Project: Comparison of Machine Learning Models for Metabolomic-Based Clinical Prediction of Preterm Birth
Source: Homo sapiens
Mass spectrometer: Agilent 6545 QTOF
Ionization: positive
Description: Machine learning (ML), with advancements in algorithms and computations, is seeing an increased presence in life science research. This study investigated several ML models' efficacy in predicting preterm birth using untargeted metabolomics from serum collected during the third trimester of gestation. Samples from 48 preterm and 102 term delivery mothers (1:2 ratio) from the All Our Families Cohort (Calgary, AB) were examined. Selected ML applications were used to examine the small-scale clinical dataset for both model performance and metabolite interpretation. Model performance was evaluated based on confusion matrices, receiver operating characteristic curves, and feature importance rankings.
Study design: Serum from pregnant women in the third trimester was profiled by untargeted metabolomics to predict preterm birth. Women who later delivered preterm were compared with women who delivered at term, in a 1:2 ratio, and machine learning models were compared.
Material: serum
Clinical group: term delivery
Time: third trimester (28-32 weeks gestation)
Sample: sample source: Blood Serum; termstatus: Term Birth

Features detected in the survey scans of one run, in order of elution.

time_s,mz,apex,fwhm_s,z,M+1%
428,711.448,3.9e3,9,1,33
428,367.218,3.7e3,9,-,-
428,341.192,5.8e3,6,-,-
428,411.244,5.0e3,9,2,43
428,389.232,4.9e3,6,-,-
428,263.124,4.5e3,4,1,15
428,186.956,1.3e3,88,-,-
428,378.240,9.5e2,7,-,-
429,408.767,2.0e3,10,-,-
429,254.247,8.9e2,3,-,-
429,309.130,2.4e3,4,1,16
429,342.195,1.1e3,7,-,-
429,422.266,9.5e2,9,-,-
429,400.253,9.0e2,9,-,-
430,433.259,5.0e3,9,2,43
430,430.780,1.9e3,10,2,59
430,386.754,1.3e3,9,-,-
430,145.065,1.0e3,3,-,-
430,292.187,2.6e3,3,1,19
430,755.474,2.2e3,9,1,39
430,270.205,1.9e3,4,1,21
430,209.114,1.7e3,5,-,-
430,381.187,5.3e3,4,1,18
430,799.500,1.5e3,9,1,36
430,387.135,1.0e3,5,-,-
430,295.069,9.2e2,5,-,-
430,284.959,8.2e2,3,-,-
430,117.069,7.5e2,4,-,-
431,320.182,2.0e3,3,-,-
431,452.793,2.0e3,10,2,52
431,169.594,1.2e3,4,2,35
431,369.122,1.2e3,4,-,-
431,843.526,1.0e3,6,-,-
431,209.048,9.1e2,4,-,-
431,409.268,8.3e2,10,-,-
431,239.163,4.6e3,3,1,19
431,171.101,4.4e3,3,1,10
431,359.136,4.3e3,4,1,15
431,328.095,2.7e3,4,-,-
431,889.484,1.5e3,3,1,44
431,602.273,1.5e3,3,-,-
431,381.118,1.3e3,4,-,-
431,107.085,1.0e3,4,-,-
431,295.157,8.9e2,3,-,-
431,153.090,7.7e2,3,-,-
431,292.211,3.4e3,4,1,15
431,125.096,3.0e3,4,-,-
431,329.103,2.8e3,3,1,17
431,615.307,2.4e3,2,1,29
431,221.153,1.9e3,4,-,-
431,382.143,1.7e3,6,-,-
431,158.153,1.6e3,4,-,-
431,609.290,1.5e3,3,1,33
431,603.279,1.1e3,3,1,33
431,143.106,7.4e2,4,-,-
432,301.197,5.4e3,6,1,13
432,477.785,1.8e3,10,-,-
432,185.569,1.8e3,5,-,-
432,466.294,8.6e2,10,-,-
432,455.271,4.0e3,10,-,-
432,376.126,9.6e2,5,-,-
432,444.280,8.8e2,9,2,62
432,535.286,8.2e2,5,-,-
433,499.297,3.1e3,9,2,54
433,324.213,1.1e3,4,-,-
433,353.192,7.8e2,7,-,-
433,626.351,2.9e3,4,1,30
433,455.772,1.9e3,10,-,-
433,332.653,8.1e2,4,2,58
433,519.333,7.7e2,8,-,-
433,421.182,4.3e3,4,1,20
433,648.333,1.9e3,5,-,-
433,474.806,1.8e3,10,2,55
433,373.218,1.5e3,6,-,-
434,223.096,2.4e3,4,-,-
434,181.085,2.2e3,4,-,-
434,488.303,9.2e2,6,1,35
434,521.318,2.3e3,20,-,-
434,543.323,1.7e3,9,-,-
434,496.819,1.6e3,9,2,53
434,518.832,1.4e3,10,-,-
434,565.338,1.2e3,10,2,61
434,313.160,1.2e3,4,-,-
434,521.811,1.1e3,9,2,44
434,649.337,7.7e2,5,-,-
435,339.176,1.7e3,5,-,-
435,540.845,9.5e2,9,-,-
435,266.145,5.6e3,3,2,31
435,309.166,3.0e3,4,1,14
435,587.349,8.4e2,8,-,-
435,188.000,2.2e3,4,-,-
435,386.252,1.7e3,3,1,35
435,233.114,1.2e3,5,-,-
435,543.824,1.1e3,9,-,-
435,531.282,1.0e3,3,-,-
435,195.137,8.4e2,7,-,-
435,375.219,8.3e2,3,2,46
436,131.001,4.9e3,4,-,-
436,127.112,4.8e3,4,1,8
436,219.159,4.6e3,3,1,13
436,241.140,3.8e3,4,1,15
436,347.208,3.1e3,2,2,35
436,172.027,2.7e3,4,-,-
436,320.101,2.5e3,4,1,13
436,313.096,1.7e3,4,1,20
436,170.083,1.3e3,4,-,-
436,371.097,8.7e2,4,-,-
436,190.001,7.7e2,4,-,-
436,57.069,1.6e3,4,-,-
436,150.071,1.5e3,4,-,-
436,255.114,1.3e3,4,-,-
436,521.261,1.2e3,3,-,-
436,327.140,7.6e2,7,-,-
436,109.101,1.1e3,5,-,-
437,249.109,1.3e3,10,-,-
437,342.151,7.6e2,3,-,-
438,499.249,4.4e3,3,1,23
438,160.956,8.6e2,91,-,-
438,265.176,3.5e3,7,1,18
438,384.294,1.9e3,9,-,-
438,295.069,1.8e3,3,-,-
438,440.247,1.2e3,10,1,29
439,247.130,2.0e3,5,-,-
439,428.320,1.7e3,10,-,-
439,418.234,1.2e3,10,1,30
439,321.165,1.1e3,15,-,-
440,70.991,9.5e2,9,-,-
440,484.273,9.1e2,9,-,-
440,506.287,7.6e2,9,2,49
440,462.261,1.0e3,9,-,-
440,185.153,8.4e2,5,-,-
440,423.197,1.7e3,7,1,25
440,472.346,1.3e3,12,1,26
441,213.146,5.1e3,4,1,9
441,477.293,3.9e3,19,-,-
441,329.195,1.7e3,4,1,30
441,296.255,1.6e3,4,1,25
441,478.304,7.6e2,12,-,-
441,105.033,1.1e3,4,-,-
441,337.198,8.4e2,6,-,-
442,163.075,5.4e3,4,1,10
442,323.079,7.6e2,4,-,-
442,390.249,5.2e3,4,1,19
442,193.120,1.0e3,6,-,-
442,159.554,1.0e3,4,-,-
442,271.049,1.8e3,3,-,-
442,391.208,1.7e3,4,1,20
442,199.180,1.6e3,3,-,-
442,216.097,1.5e3,3,1,22
442,169.053,1.4e3,3,-,-
442,355.143,1.1e3,2,-,-
442,411.176,8.9e2,3,-,-
442,221.162,8.4e2,4,-,-
443,337.161,5.6e3,4,1,16
443,355.210,2.1e3,4,1,24
443,210.080,1.3e3,3,-,-
443,206.088,9.8e2,3,-,-
443,226.051,7.6e2,3,-,-
443,311.182,2.1e3,5,-,-
443,243.054,1.2e3,3,-,-
443,516.372,8.3e2,12,-,-
443,158.153,7.5e2,4,-,-
443,230.247,2.6e3,3,1,15
443,205.142,1.7e3,3,-,-
443,91.504,1.4e3,63,-,-
443,87.044,9.9e2,3,-,-
444,156.138,9.9e2,4,-,-
444,288.288,1.2e3,4,-,-
444,318.299,7.6e2,3,-,-
444,332.182,2.9e3,4,1,22
444,278.172,2.3e3,4,-,-
445,309.128,5.3e3,6,-,-
445,263.122,3.7e3,7,1,13
445,313.096,1.4e3,8,-,-
445,237.109,1.0e3,8,-,-
445,112.990,9.2e2,8,-,-
445,367.172,2.1e3,6,1,23
445,397.182,8.9e2,6,-,-
445,305.115,7.9e2,6,-,-
446,240.129,2.9e3,4,2,23
446,190.001,2.3e3,6,-,-
446,321.083,1.1e3,5,-,-
446,90.976,9.1e2,11,-,-
446,511.232,7.6e2,4,-,-
446,367.125,7.6e2,4,-,-
446,339.219,3.6e3,3,2,49
446,325.092,2.3e3,4,1,15
446,356.194,1.6e3,4,2,44
446,129.057,1.2e3,8,-,-
446,243.941,1.2e3,4,-,-
446,357.192,1.0e3,4,2,40
446,374.166,9.8e2,5,2,38
446,223.049,8.8e2,4,-,-
446,288.921,8.5e2,12,-,-
446,439.084,8.1e2,5,-,-
446,393.079,7.9e2,5,-,-
446,275.116,5.1e3,3,1,10
446,459.291,4.9e3,4,-,-
446,461.267,4.6e3,3,-,-
446,247.119,4.4e3,4,2,37
